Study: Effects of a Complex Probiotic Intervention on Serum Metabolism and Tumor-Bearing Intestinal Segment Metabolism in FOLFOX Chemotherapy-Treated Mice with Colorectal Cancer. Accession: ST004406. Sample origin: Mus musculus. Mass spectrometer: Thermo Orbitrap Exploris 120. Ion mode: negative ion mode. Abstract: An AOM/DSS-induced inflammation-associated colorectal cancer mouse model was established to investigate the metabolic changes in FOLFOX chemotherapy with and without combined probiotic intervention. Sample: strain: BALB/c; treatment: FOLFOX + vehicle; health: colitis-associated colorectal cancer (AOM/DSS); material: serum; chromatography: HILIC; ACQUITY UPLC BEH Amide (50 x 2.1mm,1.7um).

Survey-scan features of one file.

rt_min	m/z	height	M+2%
0.44	239.164	4.1e7	-
0.44	279.195	9.7e6	-
0.44	158.201	9.3e6	-
0.44	185.117	8.8e6	-
0.44	267.195	7.8e6	-
0.44	143.107	6.0e6	-
0.44	841.539	4.5e6	-
0.44	187.133	4.1e6	-
0.44	333.206	4.0e6	-
0.44	247.082	3.1e6	-
0.44	361.236	2.6e6	-
0.45	431.209	6.2e7	3
0.45	115.039	4.1e7	-
0.45	80.916	2.7e7	-
0.45	78.918	2.4e7	-
0.45	447.133	1.4e7	-
0.45	229.057	6.0e6	-
0.45	778.481	5.7e6	-
0.45	443.173	5.3e6	-
0.45	793.542	3.0e6	-
0.45	243.195	2.7e6	-
0.45	795.558	2.2e6	-
0.45	196.028	2.2e6	-
0.46	781.483	3.1e6	42
0.46	251.128	2.9e6	-
0.46	767.529	2.1e6	-
0.47	297.133	3.7e7	2
0.47	202.050	2.2e7	-
0.47	357.154	1.0e7	-
0.47	377.059	7.0e6	103
0.47	213.149	6.3e6	-
0.47	129.010	6.2e6	-
0.47	313.237	5.5e6	-
0.47	242.048	4.2e6	-
0.48	115.040	9.3e7	1
0.48	243.043	3.3e6	-
0.48	455.315	2.4e6	-
0.49	80.916	1.0e8	-
0.49	78.919	9.4e7	-
0.50	423.237	5.5e6	-
0.50	207.102	3.8e6	-
0.50	253.143	3.1e6	-
0.50	210.007	2.1e6	-
0.51	761.579	4.2e6	-
0.51	359.185	3.4e6	-
0.51	141.016	2.9e6	-
0.51	94.980	2.5e6	-
0.53	315.253	2.5e6	-
0.54	876.608	3.8e6	-
0.55	149.060	7.5e6	-
0.55	115.076	5.6e6	-
0.55	151.051	5.3e6	-
0.55	183.065	5.1e6	-
0.55	848.577	3.5e6	-
0.55	895.577	3.4e6	21
0.55	852.609	3.0e6	-
0.55	187.133	2.1e6	-
0.56	892.603	1.1e8	18
0.56	890.587	2.0e7	-
0.56	99.178	4.4e6	-
0.56	824.576	3.8e6	-
0.56	101.024	3.2e6	-
0.56	871.575	2.9e6	28
0.56	99.290	2.2e6	-
0.57	864.572	1.6e8	24
0.57	868.603	1.0e8	18
0.57	774.540	7.8e7	-
0.57	111.019	4.3e7	-
0.57	772.525	1.7e7	-
0.57	802.571	1.5e7	-
0.57	804.586	1.3e7	-
0.57	96.064	6.8e6	-
0.57	87.008	5.0e6	-
0.57	867.547	4.4e6	-
0.57	248.079	4.2e6	-
0.57	96.512	4.1e6	-
0.57	96.175	3.3e6	-
0.57	878.584	3.2e6	28
0.57	86.060	3.2e6	-
0.57	293.174	2.3e6	-
0.58	840.572	9.4e7	-
0.58	746.509	8.6e7	-
0.58	750.540	5.5e7	28
0.58	776.554	3.2e7	-
0.58	778.571	1.9e7	-
0.58	780.587	1.0e7	-
0.58	760.525	4.0e6	-
0.58	93.397	3.9e6	-
0.58	82.946	3.8e6	-
0.58	854.583	3.5e6	28
0.58	736.525	2.9e6	-
0.58	843.548	2.4e6	-
0.58	83.394	2.1e6	-
0.59	844.603	1.3e8	21
0.59	722.509	4.8e7	24
0.59	790.534	1.2e7	-
0.59	93.845	5.3e6	-
0.59	788.518	4.2e6	-
0.59	90.730	4.0e6	-
0.59	847.578	2.7e6	-
0.59	93.957	2.5e6	-
0.60	830.587	5.9e6	-
0.60	241.082	3.5e6	-
0.61	816.573	2.6e8	-
0.61	90.842	5.4e6	-
0.61	814.557	3.0e6	-
0.61	90.954	2.8e6	-
0.62	101.024	8.6e6	-
0.62	819.549	6.9e6	-
0.62	821.559	2.9e6	-
0.64	766.535	3.1e7	16
0.64	762.504	2.7e7	-
0.64	738.504	2.0e7	-
0.64	726.541	1.7e7	-
0.64	698.510	1.6e7	-
0.64	764.518	1.1e7	-
0.64	725.528	4.4e6	-
0.65	742.536	4.1e7	20
0.65	714.505	2.3e7	-
0.65	255.232	2.2e7	2
0.65	279.232	1.9e7	-
0.65	281.247	1.9e7	-
0.65	728.556	1.8e7	25
0.65	700.525	1.7e7	25
0.65	792.573	1.6e7	13
0.65	716.520	1.5e7	13
0.65	740.519	1.3e7	-
0.65	283.263	8.3e6	-
0.65	165.055	7.5e6	-
0.65	756.588	6.0e6	27
0.65	860.561	4.7e6	-
0.65	329.174	4.7e6	-
0.65	883.530	4.6e6	21
0.65	754.569	4.3e6	-
0.65	331.190	3.7e6	-
0.65	333.206	3.1e6	-
0.65	271.190	3.0e6	-
0.65	188.071	2.7e6	-
0.65	463.341	2.4e6	-
0.65	285.206	2.4e6	-
0.65	287.006	2.3e6	-
0.65	782.598	2.3e6	-
0.65	327.231	2.2e6	53
0.66	121.029	8.7e6	-
0.66	171.102	8.2e6	-
0.66	307.093	5.9e6	-
0.66	159.102	5.3e6	-
0.66	75.008	3.3e6	-
0.66	117.019	2.6e6	-
0.66	512.267	2.3e6	-
0.67	113.024	2.6e7	-
0.67	89.024	1.1e7	-
0.67	177.040	8.3e6	56
0.67	149.045	6.8e6	21
0.67	85.029	6.3e6	-
0.67	71.013	4.6e6	-
0.67	122.975	4.4e6	-
0.67	457.279	2.9e6	-
0.67	94.980	2.7e6	-
0.67	459.295	2.4e6	-
0.67	119.976	2.1e6	-
0.68	227.066	1.7e7	-
0.68	131.034	1.2e7	-
0.68	111.019	5.7e6	-
0.68	255.079	4.9e6	-
0.68	498.288	4.7e6	11
0.68	103.003	4.1e6	-
0.68	447.204	3.1e6	-
0.68	934.597	2.5e6	61
0.69	287.087	6.1e6	-
0.69	213.016	2.5e6	-
0.70	131.071	6.5e6	-
0.70	257.175	4.4e6	-
0.71	141.016	3.1e6	-
0.72	87.008	2.3e7	-
0.72	242.175	8.8e6	-
0.72	509.287	2.9e6	-
0.77	844.566	4.1e6	-
0.77	88.012	3.7e6	-
0.77	507.271	3.1e6	-
0.77	846.578	2.9e6	-
0.78	872.598	2.8e6	-
0.79	265.055	7.1e6	3
0.80	845.569	2.4e6	-
0.81	87.008	1.2e8	-
0.81	287.015	6.0e6	9
0.86	197.006	3.5e6	-
0.87	87.008	1.3e8	1
0.90	129.019	2.1e6	-
0.91	307.028	2.9e6	-
0.92	197.031	1.6e8	1
0.92	433.025	6.4e6	8
0.92	191.019	2.6e6	-
0.92	653.045	2.5e6	9
0.92	954.590	2.4e6	-
0.92	198.028	2.3e6	-
0.92	165.005	2.3e6	-
0.93	417.051	1.1e7	3
0.99	204.066	5.8e6	-
0.99	113.024	5.2e6	-
